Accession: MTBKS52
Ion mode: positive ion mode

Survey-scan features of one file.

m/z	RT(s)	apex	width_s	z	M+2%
129.964	5	4.1e0	5	-	-
142.970	6	1.5e1	4	-	-
186.964	6	5.5e1	6	-	-
159.974	6	1.3e1	4	-	-
129.039	6	8.1e0	3	-	-
115.967	6	3.0e0	3	-	-
459.819	7	3.0e0	4	-	-
105.955	7	4.1e0	5	-	-
111.982	8	4.2e0	4	-	-
102.088	8	3.0e0	2	-	-
210.919	9	8.9e0	6	-	-
180.987	9	6.1e0	2	-	-
263.878	9	8.1e0	3	-	-
182.989	10	2.4e1	4	-	-
147.073	10	3.0e0	4	-	-
171.965	10	2.0e0	5	-	-
126.975	11	3.0e0	3	-	-
111.024	11	2.5e1	8	-	-
102.093	11	6.1e0	5	-	-
119.049	12	8.2e0	6	-	-
156.969	12	1.3e1	5	-	-
303.910	12	8.1e0	5	-	-
310.871	13	3.0e0	3	-	-
165.972	13	3.0e0	4	-	-
111.021	13	2.2e1	4	-	-
245.881	13	5.1e0	4	-	-
158.008	14	2.5e1	4	-	-
153.972	14	6.1e0	3	-	-
153.938	14	3.5e0	4	-	-
143.961	15	2.6e1	6	-	-
125.979	15	3.0e0	7	-	-
142.961	16	1.9e1	4	-	-
548.688	16	2.0e0	3	-	-
128.954	16	1.9e1	5	-	-
199.979	16	3.0e0	3	-	-
105.960	17	4.1e0	3	-	-
101.061	17	7.1e0	4	-	-
111.030	18	2.0e1	3	-	-
106.986	18	5.0e0	5	-	-
112.968	19	6.1e0	5	-	-
114.076	19	4.1e0	7	-	-
111.998	20	4.1e0	4	-	-
139.974	22	2.2e1	3	-	-
236.942	22	1.2e1	5	-	-
485.779	22	2.0e0	4	-	-
113.970	23	2.9e1	4	-	-
131.976	23	7.1e0	6	-	-
113.976	24	1.5e1	5	-	-
101.051	24	9.1e0	5	-	-
139.027	24	1.7e1	5	-	-
135.944	25	1.1e1	5	-	-
106.998	25	4.3e0	3	-	-
102.007	26	7.1e0	6	-	-
187.977	26	3.0e0	4	-	-
114.963	26	8.1e0	4	-	-
175.050	27	4.1e0	7	-	-
271.891	27	2.0e0	5	-	-
165.051	27	5.1e0	6	-	-
139.982	28	1.0e1	3	-	-
113.967	28	3.2e1	4	-	-
107.953	28	1.0e1	5	-	-
223.986	28	4.1e0	5	-	-
186.960	29	5.4e1	11	-	-
453.800	29	2.0e0	5	-	-
100.922	29	3.0e0	4	-	-
154.990	30	9.6e0	4	-	-
147.049	30	5.1e0	4	-	-
143.960	31	3.2e1	5	-	-
135.945	31	1.2e1	7	-	-
145.940	33	2.4e1	7	-	-
131.978	33	4.1e0	5	-	-
113.963	33	3.0e1	7	-	-
131.930	34	2.8e0	6	-	-
102.010	35	9.1e0	5	-	-
111.024	36	1.6e1	4	-	-
204.960	36	2.0e0	4	-	-
137.962	36	2.0e0	4	-	-
139.953	38	1.1e1	6	-	-
107.947	38	1.0e1	4	-	-
182.981	39	1.9e1	2	-	-
130.022	42	4.6e1	4	-	-
123.041	42	3.8e1	3	-	-
671.839	42	8.5e1	2	-	-
301.907	42	4.4e1	4	-	-
117.946	42	4.1e1	4	-	-
110.267	42	1.7e1	3	-	-
201.982	43	6.9e1	3	-	-
156.015	43	5.6e1	3	-	-
100.028	43	5.1e1	3	-	-
183.965	43	4.5e1	3	-	-
416.863	43	4.2e1	3	-	-
222.029	50	8.5e1	2	-	-
120.068	50	8.7e1	3	-	-
608.772	51	2.6e1	3	-	-
580.916	52	2.7e1	4	-	-
774.013	52	1.5e1	4	-	-
177.063	52	7.1e1	3	-	-
1408.399	56	5.0e1	5	-	-
109.030	56	8.8e1	3	-	-
134.043	56	5.6e1	4	-	-
133.062	57	3.1e1	5	-	-
441.098	58	4.7e1	3	-	-
279.047	58	4.3e1	3	-	-
414.042	58	3.6e1	3	-	-
1080.287	58	4.8e1	3	-	-
1067.301	58	4.2e1	3	-	-
134.049	59	5.0e1	4	-	-
397.052	59	3.9e1	4	-	-
461.200	60	4.5e1	4	-	-
275.996	60	4.2e1	4	-	-
774.147	60	1.8e1	3	-	-
104.107	61	2.0e1	5	-	-
277.977	62	2.3e1	4	-	-
463.043	63	1.9e1	4	-	-
517.010	64	3.8e1	4	-	-
359.027	65	7.1e0	3	-	-
157.017	65	4.8e1	5	-	-
145.056	65	2.2e1	5	-	-
102.056	65	1.5e1	5	-	-
543.109	66	4.3e1	5	-	-
340.107	66	2.5e1	5	-	-
247.046	66	4.8e1	5	-	-
275.993	67	3.2e1	4	-	-
572.065	68	5.9e1	5	-	-
495.011	68	5.4e1	4	-	-
139.034	68	3.8e1	7	-	-
462.205	68	6.3e0	4	-	-
339.087	68	4.4e1	5	-	-
493.978	69	1.3e1	4	-	-
409.047	69	8.1e0	5	-	-
101.034	70	1.3e1	5	-	-
305.973	70	8.1e0	6	-	-
148.062	72	7.1e1	4	-	-
129.019	72	2.8e1	6	-	-
185.001	72	1.9e1	5	-	-
102.050	73	9.1e0	4	-	-
264.053	73	4.1e0	4	-	-
476.161	73	2.6e1	2	-	-
543.149	73	9.1e0	3	-	-
101.021	74	1.1e1	3	-	-
104.113	74	1.0e1	7	-	-
890.036	74	8.1e0	5	-	-
349.981	74	5.1e0	7	-	-
114.976	75	1.4e1	5	-	-
396.040	75	6.2e1	4	-	-
157.017	75	1.6e1	4	-	-
486.049	76	1.6e1	3	-	-
127.043	76	3.6e1	4	-	-
102.057	76	6.1e0	4	-	-
129.048	78	1.2e1	8	-	-
209.055	79	3.4e1	4	-	-
320.106	80	8.1e0	4	-	-
130.969	81	2.8e1	7	-	-
113.022	82	2.3e1	6	-	-
125.026	82	1.7e1	5	-	-
512.117	82	1.5e1	5	-	-
244.981	82	1.2e1	4	-	-
142.958	82	8.1e0	7	-	-
138.047	82	5.1e0	5	-	-
169.011	82	5.4e1	4	-	-
158.966	83	6.2e1	7	-	-
148.061	84	3.0e1	3	-	-
113.964	84	1.3e1	5	-	-
145.945	84	9.1e0	4	-	-
133.032	85	4.3e1	3	-	-
603.110	85	8.1e0	5	-	-
141.958	85	6.7e1	11	-	-
104.059	85	1.2e1	4	-	-
251.069	87	8.1e1	4	-	-
158.959	87	5.3e1	3	-	-
141.963	87	7.0e1	4	-	-
147.076	87	2.2e1	3	-	-
186.955	87	1.4e1	4	-	-
117.933	87	7.1e0	4	-	-
179.054	88	6.9e1	7	-	-
102.090	89	5.1e0	8	-	-
113.024	89	8.3e1	3	-	-
553.026	89	1.4e1	3	-	-
655.006	89	9.1e0	3	-	-
591.035	89	7.2e0	4	-	-
141.020	90	4.1e1	4	-	-
287.971	90	3.8e1	6	-	-
148.058	90	1.7e1	5	-	-
144.036	90	1.2e1	3	-	-
157.002	90	3.4e1	5	-	-
202.965	91	2.0e1	4	-	-
115.034	91	4.1e0	6	-	-
101.040	94	9.1e0	5	-	-
107.948	94	5.1e0	4	-	-
128.952	95	2.9e1	4	-	-
129.027	97	2.8e1	4	-	-
130.050	97	6.2e1	7	-	-
202.939	98	1.7e1	4	-	-
367.065	98	8.1e0	4	-	-
111.998	98	4.1e0	2	-	-
118.948	99	3.0e0	3	-	-
202.951	99	1.4e1	3	-	-
143.985	99	6.8e0	3	-	-
524.192	100	2.6e1	5	-	-
157.031	100	1.2e1	6	-	-
158.006	100	1.2e1	4	-	-
121.069	100	1.8e1	7	-	-
121.064	101	2.1e1	5	-	-
182.087	101	4.3e1	5	-	-
396.040	101	2.0e1	5	-	-
101.046	101	7.1e0	5	-	-
139.015	102	2.3e1	4	-	-
143.955	103	1.8e1	5	-	-
141.002	104	7.1e0	5	-	-
391.265	104	5.1e0	5	-	-
128.949	105	2.0e1	7	-	-
127.037	105	1.1e1	7	-	-
135.953	106	7.3e0	5	-	-
190.068	106	3.4e1	4	-	-
185.004	106	1.4e1	4	-	-
102.097	106	6.8e0	3	-	-
131.961	106	5.1e0	5	-	-
212.052	107	2.3e1	5	-	-
101.037	107	6.5e0	4	-	-
397.028	108	9.1e0	5	-	-
145.922	108	7.1e0	6	-	-
202.944	109	1.5e1	4	-	-
149.936	109	4.1e0	5	-	-
163.946	110	8.1e0	4	-	-
308.093	110	5.2e1	5	-	-
111.027	111	2.5e1	2	-	-
130.969	111	4.6e1	13	-	-
123.047	113	3.7e1	5	-	-
139.016	113	1.2e1	4	-	-
615.135	113	9.6e0	3	-	-
142.055	116	1.2e1	4	-	-
130.044	116	1.1e1	4	-	-
169.011	116	4.2e1	4	-	-
127.042	116	3.0e0	6	-	-
100.506	117	7.1e0	6	-	-
119.052	118	6.1e0	3	-	-
153.963	118	3.6e0	4	-	-
236.925	119	5.1e0	4	-	-
101.050	120	1.2e1	4	-	-
141.964	120	7.7e1	11	-	-
166.077	120	6.1e0	4	-	-
322.057	121	1.0e1	5	-	-
649.230	121	8.8e1	4	-	-
110.013	121	5.1e0	4	-	-
115.961	121	5.1e0	4	-	-
152.057	123	2.6e1	3	-	-
143.034	123	5.1e0	3	-	-
284.130	124	1.4e1	3	-	-
166.091	124	1.0e1	3	-	-
141.963	124	7.5e1	12	-	-
128.951	124	2.4e1	10	-	-
100.512	125	8.1e0	3	-	-
307.093	125	1.8e1	4	-	-
238.934	125	7.6e0	4	-	-
130.970	126	5.7e1	4	-	-
143.964	126	1.2e1	4	-	-
129.047	127	1.1e1	5	-	-
208.939	128	6.1e0	5	-	-
114.974	129	2.1e1	11	-	-
119.061	130	6.1e0	4	-	-
200.999	130	5.1e0	6	-	-
229.148	130	6.4e1	4	-	-
130.970	131	5.3e1	3	-	-
149.969	131	5.7e0	5	-	-
111.026	132	3.1e1	7	-	-
186.953	132	3.3e1	4	-	-
221.033	134	1.0e1	4	-	-
130.966	135	5.5e1	8	-	-
365.111	135	1.1e1	4	-	-
101.037	135	8.1e0	8	-	-
113.968	136	3.5e1	9	-	-
102.090	136	7.1e0	6	-	-
102.017	137	7.1e0	3	-	-
112.971	137	4.1e0	5	-	-
143.979	138	8.1e0	4	-	-
113.965	141	3.5e1	4	-	-
102.009	141	5.1e0	6	-	-
271.068	143	3.4e1	4	-	-
120.078	144	4.1e0	4	-	-
112.022	144	1.2e1	4	-	-
158.004	147	2.8e1	6	-	-
119.048	147	7.6e0	7	-	-
113.963	148	3.1e1	6	-	-
171.991	148	1.9e1	4	-	-
110.017	148	1.1e1	5	-	-
111.021	149	3.6e1	5	-	-
130.970	150	6.8e1	11	-	-
159.952	151	1.0e1	3	-	-
154.989	152	1.5e1	6	-	-
113.968	154	3.4e1	11	-	-
179.076	155	4.6e1	3	-	-
102.010	155	1.1e1	3	-	-
149.948	155	9.1e0	3	-	-
434.162	156	4.7e1	4	-	-
165.060	156	4.6e0	2	-	-
101.042	157	8.1e0	5	-	-
128.953	159	2.6e1	5	-	-
100.504	159	4.1e0	7	-	-
155.027	160	3.6e1	2	-	-
130.970	160	5.5e1	6	-	-
445.143	162	6.1e0	5	-	-
313.038	162	4.1e0	4	-	-
422.162	163	7.6e1	3	-	-
142.970	163	7.1e0	3	-	-
290.073	163	5.1e0	3	-	-
126.964	164	4.1e0	3	-	-
155.023	165	8.1e0	4	-	-
113.967	165	4.4e1	4	-	-
141.961	166	6.2e1	5	-	-
110.009	166	7.1e0	5	-	-
171.997	167	2.2e1	4	-	-
149.969	167	6.1e0	5	-	-
111.020	167	3.8e1	6	-	-
100.504	167	4.1e0	4	-	-
130.970	169	6.4e1	5	-	-
128.956	169	3.4e1	4	-	-
112.957	170	4.1e0	4	-	-
230.978	170	7.1e0	3	-	-
111.023	171	5.0e1	5	-	-
154.991	171	1.2e1	4	-	-
145.931	171	1.1e1	4	-	-
145.945	172	1.2e1	6	-	-
100.510	172	9.1e0	4	-	-
139.030	172	1.8e1	5	-	-
101.049	172	9.1e0	5	-	-
128.952	174	2.1e1	6	-	-
365.098	176	1.0e1	2	-	-
141.961	177	5.9e1	21	-	-
202.937	177	1.1e1	5	-	-
100.505	177	5.1e0	6	-	-
130.970	177	5.9e1	5	-	-
223.972	177	4.1e0	5	-	-
129.044	178	7.9e0	4	-	-
221.058	178	6.1e0	3	-	-
101.063	179	7.8e0	7	-	-
159.965	179	1.2e1	5	-	-
158.002	180	2.7e1	5	-	-
101.040	180	1.3e1	8	-	-
154.982	181	1.6e1	4	-	-
169.974	181	1.4e1	4	-	-
184.975	181	1.2e1	5	-	-
124.953	181	3.4e0	3	-	-
111.022	182	4.5e1	7	-	-
129.049	183	6.1e0	4	-	-
158.004	184	2.2e1	3	-	-
137.062	184	4.1e0	4	-	-
236.935	185	5.1e0	3	-	-
139.024	186	2.3e1	5	-	-
102.092	186	6.9e0	8	-	-
128.036	186	3.0e0	5	-	-
171.994	188	1.8e1	4	-	-
114.976	188	1.5e1	4	-	-
184.974	189	6.1e0	5	-	-
111.024	190	4.5e1	11	-	-
129.045	190	1.2e1	4	-	-
113.968	191	4.7e1	3	-	-
206.098	191	2.8e1	3	-	-
112.975	192	7.1e0	5	-	-
117.938	192	6.6e0	7	-	-
129.036	193	8.1e0	4	-	-
137.059	193	5.1e0	6	-	-
483.043	194	6.2e1	4	-	-
158.090	195	5.9e0	5	-	-
139.966	195	5.1e0	5	-	-
139.026	196	1.9e1	3	-	-
130.969	198	6.7e1	11	-	-
141.963	199	5.4e1	7	-	-
186.957	199	5.7e1	8	-	-
158.001	199	2.1e1	4	-	-
158.031	199	8.8e0	3	-	-
112.022	201	2.4e1	4	-	-
169.989	201	1.5e1	2	-	-
159.962	201	1.1e1	7	-	-
154.999	202	1.1e1	4	-	-
158.009	203	2.6e1	6	-	-
112.026	207	9.7e0	6	-	-
110.017	208	1.6e1	5	-	-
111.988	208	1.1e1	4	-	-
117.933	208	5.1e0	5	-	-
157.039	209	8.7e0	7	-	-
116.977	209	4.1e0	5	-	-
130.966	209	6.7e1	7	-	-
100.512	209	9.1e0	5	-	-
111.022	210	5.0e1	12	-	-
113.964	210	3.4e1	5	-	-
611.176	211	5.1e1	3	-	-
110.024	211	1.6e1	8	-	-
145.928	211	1.4e1	5	-	-
139.026	211	1.6e1	5	-	-
112.965	211	4.6e0	4	-	-
210.914	212	6.1e0	3	-	-
102.019	213	1.3e1	6	-	-
154.999	213	1.6e1	4	-	-
182.985	214	2.1e1	4	-	-
112.018	214	1.8e1	5	-	-
129.044	214	1.1e1	4	-	-
130.970	215	6.1e1	6	-	-
634.063	216	4.3e1	4	-	-
1184.239	217	3.5e1	3	-	-
595.140	218	1.2e1	4	-	-
